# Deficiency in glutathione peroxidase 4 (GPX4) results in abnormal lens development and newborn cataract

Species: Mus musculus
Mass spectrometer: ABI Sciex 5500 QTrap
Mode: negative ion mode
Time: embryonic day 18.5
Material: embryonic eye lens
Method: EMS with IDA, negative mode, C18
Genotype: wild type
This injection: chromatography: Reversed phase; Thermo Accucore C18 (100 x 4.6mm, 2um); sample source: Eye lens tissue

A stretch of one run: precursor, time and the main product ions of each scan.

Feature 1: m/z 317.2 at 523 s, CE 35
118.6 = 43.75
144.2 = 34.38
148.3 = 40.62
155.2 = 42.20
164.4 = 32.83
168.3 = 25.00
182.8 = 32.83
192.8 = 78.15
208.4 = 39.08
212.5 = 87.50
232.1 = 85.95
232.6 = 40.62
234.4 = 32.83
236.3 = 28.12
240.2 = 25.00
248.3 = 62.50
252.3 = 50.00
256.4 = 100.00
266.3 = 32.83
276.2 = 75.00
296.4 = 100.00
298.3 = 35.95

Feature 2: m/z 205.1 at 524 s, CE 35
102.1 = 7.01
116.3 = 56.69
120.3 = 46.37
121.0 = 1.65
136.2 = 13.20
136.9 = 2.89
140.2 = 15.05
144.3 = 22.68
148.4 = 6.18
154.4 = 10.31
156.4 = 15.88
160.4 = 8.86
161.2 = 4.12
164.3 = 100.00
176.5 = 11.96
177.0 = 1.65
184.3 = 65.31
205.3 = 22.47

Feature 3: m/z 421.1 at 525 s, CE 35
228.4 = 11.26
256.4 = 16.88
276.2 = 13.76
280.4 = 13.45
298.3 = 13.45
300.5 = 19.07
312.5 = 25.95
316.5 = 48.47
320.4 = 47.20
322.4 = 12.81
332.7 = 19.69
336.6 = 21.89
340.4 = 48.15
342.3 = 13.45
352.4 = 57.22
356.4 = 17.19
360.5 = 77.20
372.5 = 11.57
374.5 = 22.20
380.5 = 83.77
400.4 = 100.00
402.4 = 29.07

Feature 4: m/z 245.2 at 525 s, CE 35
116.4 = 6.40
132.3 = 12.25
146.4 = 11.69
152.9 = 2.23
160.6 = 6.69
164.3 = 8.91
176.4 = 16.71
177.1 = 2.23
178.4 = 15.03
180.2 = 100.00
184.1 = 5.85
184.5 = 6.69
194.2 = 5.01
196.4 = 12.81
200.7 = 11.42
204.3 = 74.36
205.1 = 5.29
216.2 = 22.55
224.4 = 63.19
225.3 = 13.64
226.2 = 4.73
245.4 = 8.91

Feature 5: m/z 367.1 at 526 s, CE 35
164.2 = 22.01
178.3 = 8.21
198.3 = 6.35
202.3 = 4.11
203.0 = 5.60
204.3 = 8.96
222.3 = 17.16
232.7 = 5.23
240.4 = 7.47
242.4 = 12.69
252.6 = 5.60
262.3 = 29.48
282.3 = 8.21
286.2 = 5.23
298.4 = 14.93
300.5 = 6.71
306.4 = 100.00
316.5 = 4.48
318.5 = 10.82
326.5 = 30.23
346.4 = 79.52
348.5 = 8.58

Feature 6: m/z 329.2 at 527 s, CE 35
112.3 = 16.12
120.4 = 11.62
164.4 = 3.23
176.3 = 6.45
184.3 = 9.03
196.3 = 7.74
216.1 = 2.58
216.5 = 11.62
220.2 = 11.62
223.9 = 5.16
228.4 = 9.03
240.3 = 4.52
242.3 = 15.49
244.3 = 7.74
248.4 = 7.74
268.4 = 16.77
274.4 = 31.61
282.5 = 12.26
284.5 = 6.45
288.4 = 16.12
308.3 = 100.00
329.4 = 18.71

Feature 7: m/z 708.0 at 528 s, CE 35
306.7 = 59.33
337.6 = 27.12
350.6 = 49.15
401.6 = 23.73
403.4 = 50.83
407.5 = 27.12
415.5 = 45.75
441.5 = 50.83
477.5 = 22.03
479.6 = 33.89
480.5 = 47.46
502.8 = 35.60
503.4 = 47.46
505.8 = 30.52
523.6 = 30.52
534.6 = 40.67
599.0 = 35.60
607.5 = 59.33
647.7 = 50.83
661.3 = 35.60
662.1 = 100.00
687.7 = 35.60

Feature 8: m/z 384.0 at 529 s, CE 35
146.3 = 36.55
146.8 = 22.57
155.4 = 19.34
165.4 = 16.12
181.4 = 16.12
194.3 = 21.49
209.0 = 19.34
210.3 = 23.64
239.3 = 38.69
247.2 = 22.57
258.9 = 81.70
277.4 = 19.34
295.5 = 27.94
299.3 = 16.12
303.4 = 40.85
318.5 = 16.12
323.5 = 65.58
337.8 = 18.28
343.4 = 70.92
345.2 = 20.42
363.5 = 100.00
365.6 = 17.20

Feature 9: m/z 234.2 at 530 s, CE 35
129.3 = 20.24
131.0 = 2.38
167.5 = 11.91
185.8 = 4.76
186.6 = 48.79
187.5 = 13.09
193.6 = 25.00
194.9 = 4.76
205.3 = 22.62
213.4 = 19.04
215.4 = 89.28
216.2 = 14.28
234.3 = 100.00

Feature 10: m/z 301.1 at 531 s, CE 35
132.2 = 15.07
144.1 = 12.05
148.2 = 41.70
156.3 = 17.58
176.3 = 24.11
192.1 = 10.55
194.3 = 16.08
196.2 = 52.75
197.0 = 5.52
198.3 = 51.22
199.2 = 10.04
214.2 = 4.52
216.4 = 32.16
232.4 = 90.92
236.3 = 50.23
240.3 = 63.85
254.6 = 27.65
256.5 = 21.10
260.4 = 82.88
262.8 = 7.53
280.4 = 100.00
282.6 = 15.07

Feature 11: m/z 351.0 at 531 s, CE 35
136.3 = 5.38
178.3 = 16.55
182.3 = 6.15
196.1 = 6.15
198.4 = 9.23
202.4 = 16.55
206.4 = 16.93
220.4 = 5.77
226.4 = 44.63
228.4 = 8.46
239.0 = 6.93
246.2 = 10.77
246.6 = 8.08
248.5 = 6.54
266.3 = 11.16
290.6 = 14.24
302.3 = 6.93
304.4 = 5.77
306.4 = 13.47
310.4 = 46.57
312.2 = 6.93
330.4 = 100.00

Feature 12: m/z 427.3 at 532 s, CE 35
162.2 = 3.92
164.2 = 7.84
282.3 = 49.02
294.3 = 9.80
304.3 = 35.28
306.3 = 3.92
320.2 = 17.64
320.8 = 23.53
326.2 = 7.84
326.7 = 15.68
330.4 = 15.68
338.6 = 39.20
340.3 = 7.84
342.3 = 27.45
346.5 = 58.80
347.8 = 43.10
366.6 = 100.00
386.5 = 64.72
406.4 = 78.41

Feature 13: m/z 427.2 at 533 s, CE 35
258.3 = 7.14
286.4 = 7.14
300.6 = 45.25
302.5 = 100.00
306.5 = 69.03
320.6 = 40.47
342.3 = 7.14
346.5 = 78.53
366.4 = 71.44
367.1 = 4.76
378.2 = 85.69
386.3 = 11.91
386.7 = 19.05
406.4 = 78.53

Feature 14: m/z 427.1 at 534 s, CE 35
192.2 = 12.13
226.7 = 54.54
300.4 = 53.05
302.5 = 42.44
318.3 = 15.15
320.2 = 36.35
328.3 = 12.13
329.8 = 43.97
338.4 = 7.58
340.4 = 63.63
342.5 = 40.92
346.0 = 18.18
346.5 = 78.82
356.7 = 6.06
358.3 = 24.26
366.3 = 21.22
386.4 = 57.60
406.5 = 100.00

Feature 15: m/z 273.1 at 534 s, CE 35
142.2 = 16.91
148.3 = 8.82
168.4 = 27.20
170.5 = 60.29
180.5 = 5.88
184.3 = 15.44
188.8 = 16.91
190.7 = 16.91
192.4 = 22.07
202.2 = 11.03
204.3 = 12.50
208.5 = 7.35
209.0 = 22.07
212.1 = 6.62
212.5 = 27.20
214.3 = 5.15
228.4 = 17.64
232.3 = 78.64
243.0 = 17.64
244.3 = 13.24
252.3 = 100.00
273.3 = 24.26

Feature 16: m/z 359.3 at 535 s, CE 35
164.2 = 4.12
210.3 = 4.12
232.1 = 26.81
234.2 = 30.92
246.2 = 3.09
250.2 = 4.12
254.3 = 79.40
274.0 = 5.16
274.3 = 59.81
278.4 = 44.34
294.3 = 10.31
298.3 = 56.68
315.7 = 2.06
316.5 = 25.77
318.5 = 42.26
338.4 = 100.00
341.8 = 4.12

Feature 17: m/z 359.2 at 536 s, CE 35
162.2 = 13.08
182.1 = 3.27
204.2 = 9.80
210.2 = 3.92
254.4 = 68.64
270.4 = 13.08
274.4 = 17.65
278.3 = 2.62
290.4 = 3.27
293.2 = 3.27
298.2 = 43.16
299.1 = 7.84
300.7 = 5.88
310.0 = 6.54
310.7 = 4.58
312.7 = 23.54
313.3 = 9.15
316.5 = 23.54
318.5 = 64.03
320.6 = 13.08
338.4 = 100.00
340.8 = 6.54

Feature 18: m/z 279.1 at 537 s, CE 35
120.3 = 6.21
130.2 = 8.47
132.4 = 6.78
146.1 = 1.69
150.4 = 7.91
154.2 = 11.86
166.2 = 2.26
174.2 = 13.56
186.2 = 3.39
192.6 = 25.99
194.6 = 5.65
210.4 = 6.21
214.2 = 14.12
215.2 = 3.39
218.5 = 7.35
230.4 = 20.34
232.3 = 100.00
234.2 = 2.82
234.6 = 7.91
238.4 = 46.89
250.3 = 6.78
258.3 = 25.41

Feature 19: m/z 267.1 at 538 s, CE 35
116.3 = 53.80
118.4 = 38.63
162.3 = 29.54
178.3 = 34.83
180.3 = 24.23
182.4 = 53.03
185.9 = 25.00
198.4 = 96.90
202.4 = 40.89
206.5 = 85.57
218.4 = 42.40
222.7 = 22.71
226.4 = 96.20
227.9 = 26.51
228.4 = 44.69
238.4 = 41.66
246.4 = 100.00

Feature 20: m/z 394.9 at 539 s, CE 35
180.3 = 10.61
198.8 = 11.50
202.5 = 8.40
226.6 = 20.80
232.4 = 12.82
246.2 = 30.51
250.5 = 13.27
266.6 = 17.68
268.2 = 12.82
290.3 = 13.27
306.4 = 38.47
310.5 = 15.92
314.4 = 76.94
330.5 = 20.35
332.6 = 9.73
334.5 = 100.00
336.2 = 9.29
346.5 = 8.84
354.4 = 98.62
358.5 = 12.82
374.5 = 83.65
376.4 = 20.80

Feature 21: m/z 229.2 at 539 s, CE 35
112.3 = 11.65
122.2 = 8.74
124.1 = 8.74
138.2 = 27.19
140.3 = 11.65
142.3 = 6.80
144.4 = 10.68
146.4 = 6.80
160.4 = 30.10
164.3 = 15.53
166.6 = 21.36
180.2 = 66.00
182.3 = 13.60
183.8 = 20.39
184.6 = 25.24
188.4 = 59.23
208.4 = 100.00
209.9 = 4.85
210.7 = 5.82

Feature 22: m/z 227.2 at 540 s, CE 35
110.4 = 5.64
114.3 = 7.89
128.1 = 5.64
132.4 = 4.51
138.4 = 21.04
140.2 = 24.82
142.3 = 100.00
154.5 = 4.13
158.3 = 10.90
162.3 = 96.99
166.3 = 6.76
178.4 = 28.56
180.1 = 16.91
182.3 = 10.90
183.0 = 8.27
186.4 = 28.19
187.1 = 7.89
198.4 = 18.04
206.4 = 42.07

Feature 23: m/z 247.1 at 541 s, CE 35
118.2 = 2.78
122.3 = 5.00
142.4 = 5.55
156.8 = 7.78
160.4 = 3.33
164.7 = 7.78
166.5 = 6.11
174.8 = 5.55
178.2 = 28.34
180.3 = 7.78
182.4 = 14.44
182.9 = 4.45
186.1 = 16.12
187.1 = 3.33
198.3 = 15.00
199.5 = 10.56
200.5 = 100.00
206.4 = 55.01
218.0 = 11.67
226.4 = 68.90
228.6 = 2.78

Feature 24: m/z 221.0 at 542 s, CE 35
103.9 = 2.00
112.4 = 4.00
128.2 = 7.00
130.1 = 2.50
132.4 = 17.01
136.3 = 14.50
148.4 = 16.01
152.5 = 15.50
153.1 = 5.00
154.4 = 100.00
156.1 = 11.50
160.6 = 28.52
172.1 = 3.00
172.5 = 6.00
174.2 = 17.01
176.3 = 27.50
177.0 = 1.00
180.2 = 30.00
180.7 = 9.00
192.5 = 21.01
200.3 = 37.49

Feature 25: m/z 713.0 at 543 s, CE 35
322.7 = 0.52
328.6 = 1.01
366.7 = 0.56
384.5 = 2.08
385.5 = 1.46
396.2 = 0.52
491.6 = 1.77
492.7 = 3.47
514.9 = 2.81
515.8 = 0.90
532.7 = 0.69
533.8 = 5.17
534.7 = 0.73
548.9 = 11.76
549.8 = 14.12
656.9 = 0.80
695.0 = 0.56
713.0 = 100.00

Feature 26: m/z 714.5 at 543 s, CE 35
384.4 = 14.73
385.6 = 14.73
386.5 = 9.30
492.7 = 24.80
493.6 = 15.51
494.7 = 10.08
514.7 = 5.43
515.8 = 24.04
533.7 = 17.06
534.7 = 100.00
535.8 = 13.18
548.5 = 13.18
549.8 = 72.09
550.9 = 96.16
551.4 = 6.20

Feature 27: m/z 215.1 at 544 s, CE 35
128.3 = 9.35
154.4 = 32.72
155.4 = 53.77
156.3 = 100.00
157.4 = 31.79
193.9 = 25.72
196.2 = 14.96

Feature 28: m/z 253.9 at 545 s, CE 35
109.6 = 6.89
137.4 = 11.49
139.2 = 5.75
145.3 = 22.98
149.2 = 10.34
153.1 = 19.54
155.2 = 13.78
165.4 = 9.19
169.1 = 14.94
185.3 = 18.39
186.0 = 10.34
189.3 = 17.23
193.3 = 5.75
193.8 = 6.89
207.9 = 37.92
209.4 = 10.34
210.3 = 9.19
213.4 = 60.92
233.3 = 100.00
235.6 = 9.19

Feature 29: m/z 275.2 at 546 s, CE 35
112.0 = 19.99
118.2 = 24.77
128.3 = 19.04
130.5 = 13.34
141.0 = 3.81
142.4 = 17.14
160.1 = 5.72
162.4 = 18.09
166.2 = 19.99
170.4 = 12.38
186.3 = 21.91
190.5 = 46.66
206.3 = 38.07
210.4 = 13.34
214.3 = 43.82
230.4 = 29.53
232.4 = 50.47
234.4 = 39.04
254.4 = 100.00
256.5 = 30.48
275.4 = 27.62

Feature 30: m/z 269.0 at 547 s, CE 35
108.2 = 5.05
116.2 = 7.07
138.3 = 7.57
140.6 = 5.55
144.3 = 7.07
164.4 = 68.68
167.0 = 9.09
176.2 = 13.63
180.2 = 10.60
182.3 = 24.24
184.3 = 6.56
188.2 = 30.80
196.1 = 5.05
200.4 = 13.13
204.2 = 20.20
205.1 = 8.07
208.3 = 20.20
210.3 = 7.07
220.6 = 14.14
228.3 = 100.00
248.4 = 90.36
249.2 = 14.14

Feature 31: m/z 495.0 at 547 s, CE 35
282.4 = 27.30
298.2 = 23.41
302.3 = 36.58
306.3 = 31.69
308.3 = 39.01
310.4 = 59.99
322.4 = 28.77
326.4 = 55.60
328.4 = 30.23
330.4 = 92.65
344.5 = 34.12
350.4 = 59.99
368.7 = 23.89
370.5 = 70.73
374.4 = 46.82
390.4 = 25.84
394.4 = 30.23
410.5 = 24.88
414.5 = 82.44
434.4 = 100.00
454.4 = 78.52
474.5 = 77.52

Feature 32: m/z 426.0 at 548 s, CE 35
168.5 = 25.42
172.1 = 12.71
185.5 = 10.17
205.9 = 17.79
208.3 = 19.49
225.9 = 16.10
251.7 = 12.71
281.2 = 23.73
297.3 = 28.82
301.8 = 20.33
319.5 = 49.15
321.5 = 34.74
322.5 = 23.73
325.3 = 39.82
337.5 = 17.79
345.4 = 39.82
365.5 = 92.35
367.4 = 16.95
369.0 = 15.26
385.4 = 100.00
405.4 = 63.57
407.2 = 16.95

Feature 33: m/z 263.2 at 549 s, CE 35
128.3 = 4.02
130.5 = 8.62
146.4 = 5.75
154.6 = 17.24
156.3 = 22.99
158.4 = 17.81
159.1 = 8.05
167.5 = 2.87
174.2 = 3.45
178.3 = 11.50
194.4 = 22.99
198.0 = 8.62
203.2 = 1.73
204.7 = 10.35
214.4 = 48.27
218.3 = 11.50
222.4 = 92.56
223.4 = 4.60
234.3 = 8.62
242.3 = 100.00
244.5 = 8.62

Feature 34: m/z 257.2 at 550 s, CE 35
121.9 = 2.56
124.3 = 7.48
132.4 = 8.27
136.3 = 11.61
152.3 = 16.93
154.3 = 96.09
154.9 = 4.14
157.1 = 1.77
159.8 = 2.95
172.5 = 10.24
192.3 = 10.05
194.6 = 6.70
196.3 = 100.00
208.5 = 8.27
210.3 = 7.09
210.8 = 6.50
212.6 = 10.83
216.5 = 24.41
236.4 = 37.01
238.4 = 27.98

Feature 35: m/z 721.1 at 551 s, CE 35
300.6 = 58.69
306.5 = 52.18
332.4 = 50.00
354.5 = 56.55
364.6 = 58.69
376.4 = 67.42
420.5 = 50.00
432.4 = 65.24
472.4 = 60.87
476.5 = 69.56
496.5 = 84.80
516.5 = 78.25
536.4 = 54.36
554.7 = 50.00
560.4 = 60.87
616.7 = 47.85
620.6 = 63.05
640.7 = 78.25
660.7 = 67.42
680.6 = 100.00
682.5 = 76.07
700.7 = 89.16

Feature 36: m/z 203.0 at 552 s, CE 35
112.4 = 5.54
116.3 = 45.19
117.3 = 7.41
118.4 = 5.32
130.6 = 5.10
138.4 = 10.07
145.5 = 4.32
154.3 = 31.98
156.3 = 6.31
157.4 = 4.98
158.3 = 7.53
159.3 = 6.75
162.3 = 13.95
182.3 = 100.00
184.4 = 32.57

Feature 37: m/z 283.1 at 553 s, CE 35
128.1 = 17.61
132.4 = 14.46
138.1 = 16.36
158.3 = 11.95
166.2 = 16.98
170.7 = 32.71
176.8 = 3.77
178.5 = 35.22
191.2 = 3.77
194.3 = 65.42
198.4 = 30.18
202.4 = 28.29
214.3 = 35.83
216.3 = 56.58
218.6 = 11.32
222.3 = 69.16
238.5 = 27.04
239.3 = 5.66
242.3 = 100.00
254.6 = 13.83
262.3 = 70.43
264.6 = 11.95

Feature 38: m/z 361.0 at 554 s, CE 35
162.6 = 6.24
188.4 = 6.99
192.3 = 5.24
208.4 = 5.24
216.4 = 7.49
229.4 = 6.74
235.1 = 3.74
236.3 = 3.74
254.3 = 8.48
260.6 = 7.74
274.4 = 6.99
276.3 = 13.73
280.3 = 8.48
296.4 = 5.49
300.4 = 71.12
302.5 = 4.99
312.4 = 16.97
314.5 = 14.98
320.4 = 81.11
332.4 = 9.49
340.4 = 100.00
342.6 = 5.49

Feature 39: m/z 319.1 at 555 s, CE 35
146.0 = 5.89
148.1 = 11.03
164.0 = 4.56
166.3 = 4.56
194.4 = 23.38
208.2 = 2.09
210.4 = 8.93
214.4 = 22.99
230.4 = 6.46
232.5 = 9.89
234.4 = 7.79
236.5 = 6.65
238.5 = 5.13
254.4 = 5.51
258.4 = 8.55
260.4 = 3.61
270.4 = 5.70
278.4 = 27.57
290.7 = 6.65
297.8 = 2.85
298.3 = 100.00
300.3 = 2.28

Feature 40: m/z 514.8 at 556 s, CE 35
298.4 = 15.19
302.5 = 24.05
304.6 = 17.21
306.3 = 17.72
310.6 = 32.15
322.4 = 16.46
328.5 = 15.70
330.4 = 41.77
350.4 = 72.66
368.5 = 26.07
370.4 = 38.23
374.4 = 22.28
390.4 = 28.61
394.4 = 14.69
408.4 = 18.48
414.4 = 41.26
434.5 = 32.91
454.5 = 23.03
474.5 = 42.02
494.4 = 35.94
496.6 = 17.72
514.5 = 100.00

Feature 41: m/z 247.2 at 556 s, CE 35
116.5 = 6.59
118.2 = 8.79
141.1 = 2.75
144.6 = 6.59
162.4 = 14.29
163.3 = 5.49
176.4 = 19.77
178.3 = 24.71
180.3 = 7.69
182.6 = 18.13
186.3 = 4.94
186.7 = 6.59
198.2 = 32.97
199.1 = 12.09
200.4 = 62.63
201.3 = 13.18
202.4 = 31.31
206.2 = 36.27
207.0 = 11.54
226.4 = 100.00
228.1 = 3.85

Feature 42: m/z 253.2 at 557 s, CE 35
120.4 = 15.44
124.2 = 9.67
148.4 = 16.82
154.0 = 1.61
166.4 = 32.48
167.0 = 5.07
168.4 = 33.15
169.2 = 3.22
172.3 = 14.04
176.5 = 8.52
182.9 = 4.14
184.2 = 3.22
188.4 = 20.95
189.2 = 5.07
192.5 = 10.60
204.3 = 31.10
206.5 = 20.05
208.4 = 12.90
209.2 = 9.67
212.4 = 29.95
232.4 = 100.00
234.6 = 24.18

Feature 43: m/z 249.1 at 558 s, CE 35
144.6 = 27.99
160.2 = 38.00
164.3 = 42.00
188.1 = 26.01
188.8 = 12.00
204.4 = 100.00
208.4 = 16.01
228.2 = 6.00
228.7 = 34.00

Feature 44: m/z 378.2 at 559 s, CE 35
118.3 = 100.00
155.7 = 15.03
172.4 = 7.51
191.0 = 8.09
204.2 = 27.17
226.0 = 15.60
249.3 = 13.87
253.5 = 9.25
257.3 = 10.40
268.3 = 7.51
297.5 = 36.43
301.4 = 10.40
309.3 = 21.96
309.8 = 10.98
317.5 = 65.92
318.4 = 5.20
329.4 = 5.20
331.7 = 8.67
332.5 = 13.87
337.5 = 54.93
349.6 = 8.67
357.5 = 60.69

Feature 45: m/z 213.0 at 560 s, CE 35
124.3 = 6.46
128.4 = 1.80
136.0 = 1.08
144.1 = 8.08
148.3 = 2.69
150.3 = 5.38
152.8 = 2.87
164.3 = 4.85
168.3 = 14.72
172.4 = 5.57
192.3 = 49.56
194.5 = 3.05
197.4 = 100.00
213.3 = 4.67

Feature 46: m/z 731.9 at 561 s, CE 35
324.6 = 30.76
354.6 = 28.86
415.4 = 36.55
423.4 = 30.76
434.4 = 25.00
443.5 = 46.14
448.6 = 30.76
473.6 = 63.48
487.4 = 38.45
489.1 = 28.86
491.4 = 26.93
511.5 = 53.86
517.5 = 30.76
519.7 = 28.86
563.4 = 57.71
583.5 = 28.86
651.9 = 55.76
671.8 = 38.45
685.9 = 69.24
687.7 = 34.62
711.6 = 84.62
731.7 = 100.00

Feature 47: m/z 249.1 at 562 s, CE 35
110.3 = 13.15
116.5 = 9.47
136.2 = 6.84
144.3 = 11.58
158.2 = 5.26
160.4 = 10.00
164.3 = 13.68
165.0 = 5.79
178.1 = 13.15
180.3 = 21.04
186.6 = 15.79
188.3 = 22.11
189.0 = 12.63
191.8 = 2.11
202.8 = 7.37
204.1 = 3.68
204.6 = 13.68
208.2 = 20.00
220.6 = 13.68
228.4 = 100.00

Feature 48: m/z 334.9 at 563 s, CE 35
154.3 = 6.66
156.5 = 20.00
168.4 = 6.66
186.3 = 6.03
206.0 = 13.33
210.3 = 43.50
226.1 = 6.99
228.3 = 7.93
230.4 = 43.50
234.4 = 15.24
237.1 = 8.58
244.3 = 10.16
250.5 = 13.01
266.4 = 7.30
274.3 = 32.69
286.3 = 11.11
290.6 = 9.52
294.4 = 25.71
306.5 = 6.99
314.5 = 100.00
315.7 = 12.38
316.5 = 7.93

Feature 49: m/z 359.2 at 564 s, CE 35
176.3 = 22.05
214.4 = 18.97
230.3 = 17.94
231.9 = 12.82
232.4 = 26.67
234.4 = 24.63
250.4 = 13.85
254.4 = 100.00
256.8 = 9.74
258.7 = 19.48
260.1 = 15.90
274.5 = 60.54
278.2 = 23.59
290.5 = 13.34
298.4 = 57.95
310.4 = 17.43
312.7 = 15.38
316.5 = 98.50
318.4 = 73.79
330.5 = 17.43
338.4 = 72.81
340.7 = 14.88

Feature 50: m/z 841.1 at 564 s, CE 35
406.2 = 32.42
442.4 = 45.95
450.4 = 89.21
476.5 = 28.37
488.3 = 32.42
510.5 = 59.47
516.7 = 51.37
542.4 = 28.37
562.7 = 100.00
594.4 = 35.13
596.6 = 90.53
616.7 = 35.13
630.6 = 32.42
634.6 = 35.13
651.7 = 40.55
656.5 = 36.47
672.4 = 48.66
676.9 = 43.24
696.6 = 35.13
716.8 = 40.55
720.7 = 64.84
820.8 = 81.10

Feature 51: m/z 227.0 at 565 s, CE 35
118.5 = 5.39
120.4 = 7.03
138.2 = 3.05
140.3 = 6.09
142.3 = 89.07
154.3 = 5.15
158.3 = 14.29
162.4 = 100.00
164.4 = 9.14
166.4 = 15.69
178.3 = 15.47
180.4 = 5.86
182.4 = 15.94
186.3 = 30.22
206.3 = 49.23
208.4 = 6.09

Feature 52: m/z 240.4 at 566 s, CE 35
116.1 = 1.64
130.2 = 5.73
136.4 = 4.51
150.3 = 15.98
154.4 = 45.48
155.2 = 18.85
156.3 = 23.75
164.5 = 4.92
180.2 = 4.10
182.2 = 9.01
192.3 = 16.39
194.3 = 5.33
195.5 = 10.25
196.2 = 34.84
197.3 = 20.90
200.3 = 8.61
219.2 = 2.87
219.7 = 9.42
220.6 = 58.20
238.6 = 4.92
240.4 = 100.00

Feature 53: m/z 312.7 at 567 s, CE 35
138.1 = 2.66
145.9 = 1.66
166.9 = 2.66
184.7 = 3.77
188.4 = 2.44
196.2 = 3.22
208.6 = 7.77
210.6 = 2.11
222.9 = 1.77
228.3 = 4.99
230.3 = 4.33
232.2 = 6.55
246.5 = 1.77
248.4 = 1.44
250.6 = 3.77
252.3 = 3.33
268.7 = 1.55
272.3 = 16.98
273.2 = 2.11
292.4 = 12.20
294.5 = 2.33
312.5 = 100.00

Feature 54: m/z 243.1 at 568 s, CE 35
110.1 = 13.16
112.3 = 18.42
118.2 = 35.53
123.4 = 13.16
128.2 = 31.58
130.2 = 97.31
134.3 = 13.16
152.6 = 43.42
158.2 = 14.47
162.2 = 23.68
166.1 = 10.52
174.1 = 22.37
178.4 = 67.13
180.5 = 55.26
181.3 = 56.55
182.5 = 21.04
194.9 = 18.42
198.7 = 25.00
199.4 = 10.52
201.9 = 13.16
222.4 = 100.00
224.1 = 21.04

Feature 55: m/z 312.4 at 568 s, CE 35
108.8 = 36.36
126.4 = 9.09
132.3 = 5.68
138.3 = 32.96
148.1 = 11.36
155.1 = 12.50
178.4 = 20.45
180.7 = 37.49
182.2 = 6.82
183.6 = 6.82
184.3 = 37.49
195.2 = 6.82
196.2 = 5.68
216.1 = 13.64
217.3 = 6.82
239.6 = 34.07
244.3 = 25.00
263.6 = 45.45
267.5 = 11.36
272.2 = 14.77
276.3 = 15.91
312.4 = 100.00

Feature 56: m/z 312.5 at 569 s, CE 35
138.3 = 3.77
144.3 = 2.47
164.2 = 2.08
188.3 = 5.72
198.5 = 2.73
204.2 = 2.08
208.3 = 5.59
227.0 = 1.17
228.2 = 1.30
232.4 = 4.81
246.1 = 1.17
246.5 = 2.08
252.3 = 6.11
263.5 = 4.03
264.5 = 5.33
265.8 = 1.82
272.3 = 18.32
276.2 = 3.12
292.3 = 11.82
294.4 = 5.20
312.5 = 100.00

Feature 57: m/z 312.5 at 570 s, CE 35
128.4 = 4.14
136.4 = 13.11
138.9 = 6.21
156.2 = 4.14
178.5 = 10.35
182.4 = 20.70
184.1 = 3.45
185.7 = 5.52
188.6 = 17.25
212.5 = 6.90
226.5 = 6.21
228.3 = 5.52
232.3 = 18.63
244.6 = 33.13
248.4 = 9.66
252.2 = 21.39
253.2 = 16.56
263.9 = 8.28
272.4 = 20.70
276.1 = 9.66
292.4 = 8.28
312.4 = 100.00

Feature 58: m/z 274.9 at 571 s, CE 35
104.5 = 10.92
139.8 = 5.88
146.4 = 18.48
158.4 = 6.72
162.7 = 13.44
170.4 = 60.49
178.4 = 8.40
186.4 = 27.73
188.5 = 6.72
190.6 = 19.32
206.5 = 9.24
208.2 = 30.25
214.2 = 18.48
214.6 = 6.72
230.5 = 20.16
232.2 = 100.00
234.5 = 23.52
254.4 = 65.52
256.5 = 13.44

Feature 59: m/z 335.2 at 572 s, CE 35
186.4 = 8.99
190.6 = 12.28
202.4 = 8.77
204.5 = 9.65
210.3 = 18.42
220.5 = 8.11
226.4 = 11.84
228.3 = 8.11
230.3 = 34.44
232.4 = 8.33
234.3 = 7.46
236.2 = 6.80
248.3 = 10.75
250.4 = 10.09
254.4 = 10.97
266.4 = 11.18
274.3 = 31.57
286.6 = 7.89
294.3 = 27.86
306.4 = 14.03
314.4 = 100.00
316.3 = 29.61

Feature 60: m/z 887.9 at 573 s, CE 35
304.6 = 85.74
310.2 = 23.82
322.4 = 76.17
324.5 = 47.63
326.5 = 38.09
351.6 = 66.70
365.5 = 100.00
386.5 = 28.59
392.9 = 38.09
449.6 = 23.82
550.8 = 71.44
553.7 = 14.29
555.4 = 47.63
563.5 = 14.29
568.7 = 47.63
579.3 = 28.59
644.7 = 14.29
659.6 = 95.26
681.3 = 19.04
703.8 = 19.04
747.6 = 42.87
887.9 = 57.18

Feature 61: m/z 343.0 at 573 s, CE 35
112.2 = 12.37
144.5 = 9.74
156.6 = 19.10
198.3 = 15.74
214.2 = 15.74
218.3 = 22.09
227.9 = 12.37
238.4 = 30.35
240.5 = 29.97
254.3 = 10.11
254.6 = 23.60
258.3 = 17.60
262.3 = 16.10
262.9 = 10.87
274.3 = 22.86
282.4 = 42.35
296.6 = 32.61
302.4 = 82.80
314.5 = 20.97
322.4 = 100.00
323.0 = 17.60
324.4 = 10.48

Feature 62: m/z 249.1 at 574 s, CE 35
116.2 = 11.32
160.5 = 33.95
180.5 = 64.15
188.3 = 18.87
191.4 = 22.64
204.6 = 45.28
208.9 = 3.77
220.5 = 18.87
227.7 = 7.54
228.4 = 100.00
249.3 = 7.54

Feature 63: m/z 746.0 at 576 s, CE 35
339.3 = 25.68
379.6 = 25.68
380.6 = 24.77
415.4 = 42.21
428.5 = 35.79
435.4 = 36.69
453.6 = 25.68
455.4 = 36.69
473.6 = 27.51
509.6 = 30.27
517.5 = 25.68
518.4 = 24.77
521.6 = 23.85
585.4 = 65.14
599.8 = 34.86
605.6 = 33.03
665.6 = 65.14
685.7 = 53.22
705.6 = 42.21
725.8 = 42.21
727.8 = 25.68
745.7 = 100.00
